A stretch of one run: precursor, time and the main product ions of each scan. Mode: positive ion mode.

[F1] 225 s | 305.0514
peakList = [(236.127, 999), (220.096, 947), (203.063, 938), (234.116, 842), (191.069, 791), (193.083, 643), (162.096, 565), (161.084, 521), (176.074, 504), (163.078, 495), (189.131, 469), (210.107, 460), (205.075, 452), (259.127, 443), (135.077, 434), (150.809, 434), (162.076, 434), (204.072, 434), (290.200, 434), (148.023, 426), (159.070, 417), (198.931, 408)]

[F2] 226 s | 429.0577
peakList = [(220.098, 999), (187.068, 655), (261.124, 579), (397.174, 529), (204.058, 470), (141.986, 453), (212.099, 411), (237.085, 403), (175.064, 395), (159.085, 386), (188.069, 386), (327.337, 386), (295.003, 378), (108.082, 353), (178.086, 353), (199.052, 344), (203.053, 344), (301.138, 344), (297.125, 336), (158.057, 327), (174.062, 327), (189.079, 327)]

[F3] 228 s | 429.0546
peakList = [(220.093, 999), (178.091, 535), (261.119, 400), (115.058, 323), (194.077, 317), (218.074, 306), (246.093, 276), (397.184, 276), (188.064, 270), (162.048, 264), (164.071, 264), (204.110, 259), (398.191, 235), (299.137, 229), (192.062, 223), (210.113, 223), (273.116, 223), (326.089, 206), (327.125, 206), (187.054, 200), (323.321, 200), (341.256, 200)]

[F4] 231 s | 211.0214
peakList = [(97.994, 999), (195.096, 559), (132.993, 494), (138.962, 419), (100.855, 387)]

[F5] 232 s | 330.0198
peakList = [(192.101, 999), (296.083, 793), (240.101, 666), (270.107, 637), (238.088, 617), (249.784, 578), (312.120, 558), (156.084, 519), (264.036, 480), (190.104, 460), (133.874, 450), (169.059, 450), (268.108, 450), (176.070, 431), (196.103, 421), (101.031, 411), (173.057, 401), (191.088, 401), (215.060, 401), (286.108, 401), (282.079, 382), (313.138, 382)]

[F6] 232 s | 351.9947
peakList = [(175.120, 999), (336.089, 726), (281.204, 694), (163.120, 561), (119.082, 545), (337.099, 462), (161.103, 454), (148.071, 429), (308.080, 421), (120.080, 413), (109.062, 405), (118.081, 405), (176.121, 405), (261.938, 405), (289.779, 405), (132.088, 380), (124.932, 363), (146.099, 347), (206.093, 339), (273.189, 339), (283.220, 339), (100.959, 330)]

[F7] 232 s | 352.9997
peakList = [(163.125, 999), (134.093, 779), (281.197, 610), (266.087, 540), (120.087, 500), (146.095, 479), (199.116, 479), (337.092, 460), (105.068, 450), (174.125, 440), (145.153, 430), (147.102, 420), (148.103, 420), (119.082, 410), (122.094, 380), (202.164, 360), (331.220, 360), (150.125, 350), (175.125, 350), (232.122, 350), (101.951, 340), (220.098, 340)]

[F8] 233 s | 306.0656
peakList = [(205.074, 999), (220.097, 797), (206.078, 108), (221.101, 97), (193.084, 80), (148.076, 64), (204.066, 64), (191.067, 44), (176.072, 43), (133.068, 40), (135.081, 40), (177.075, 39), (162.090, 39), (147.070, 39), (179.071, 36), (203.062, 34), (119.050, 31), (121.088, 31), (175.067, 30), (190.086, 29), (176.045, 28), (290.173, 27)]

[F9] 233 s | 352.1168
peakList = [(281.194, 999), (117.067, 723), (161.115, 609), (130.063, 595), (181.835, 439), (149.119, 411), (352.113, 411), (135.090, 404), (195.911, 404), (132.079, 383), (146.091, 376), (119.084, 369), (118.069, 361), (162.124, 361), (175.125, 361), (282.205, 326), (246.805, 319), (283.217, 312), (273.195, 298), (325.213, 298), (188.139, 290), (163.124, 283)]

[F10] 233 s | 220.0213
peakList = [(205.073, 999), (160.063, 436), (159.947, 421), (118.063, 368), (121.107, 360), (147.066, 353), (119.073, 338), (174.028, 338), (177.048, 315), (206.079, 308), (111.019, 300), (134.938, 300), (167.055, 285), (107.070, 278), (187.035, 248), (116.936, 233), (131.150, 233), (204.061, 225), (148.079, 218), (176.076, 210), (141.089, 105), (189.879, 38)]

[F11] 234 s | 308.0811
peakList = [(220.097, 999), (205.075, 617), (193.085, 267), (179.073, 182), (204.066, 171), (203.069, 160), (206.078, 133), (221.099, 133), (290.176, 128), (135.081, 126), (191.070, 126), (233.106, 121), (161.059, 116), (259.134, 102), (208.094, 100), (162.090, 99), (219.090, 94), (190.084, 92), (165.053, 85), (105.071, 84), (147.074, 84), (133.065, 84)]

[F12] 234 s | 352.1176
peakList = [(161.110, 999), (281.203, 978), (118.082, 937), (120.086, 659), (223.141, 566), (132.081, 556), (273.202, 546), (253.177, 535), (283.224, 525), (163.128, 515), (176.071, 515), (133.085, 504), (146.095, 504), (198.135, 504), (349.170, 494), (175.123, 484), (199.128, 473), (201.141, 473), (106.074, 463), (266.179, 463), (119.073, 453), (224.148, 453)]

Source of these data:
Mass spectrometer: maXis
Study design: A library of natural product phytochemical standards was analysed by LC-MS/MS to build spectral library entries. Each well holds a pooled mixture of compounds from one library plate row, with no biological comparison.
Method: Bruker maXis qTOF, C18, positive ESI, data-dependent MS/MS
Extract: methanol
Run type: standard
Material: N-methyl-metacryloyl-lupinine
Title: Pretwick Phytochemical Library (NIH)
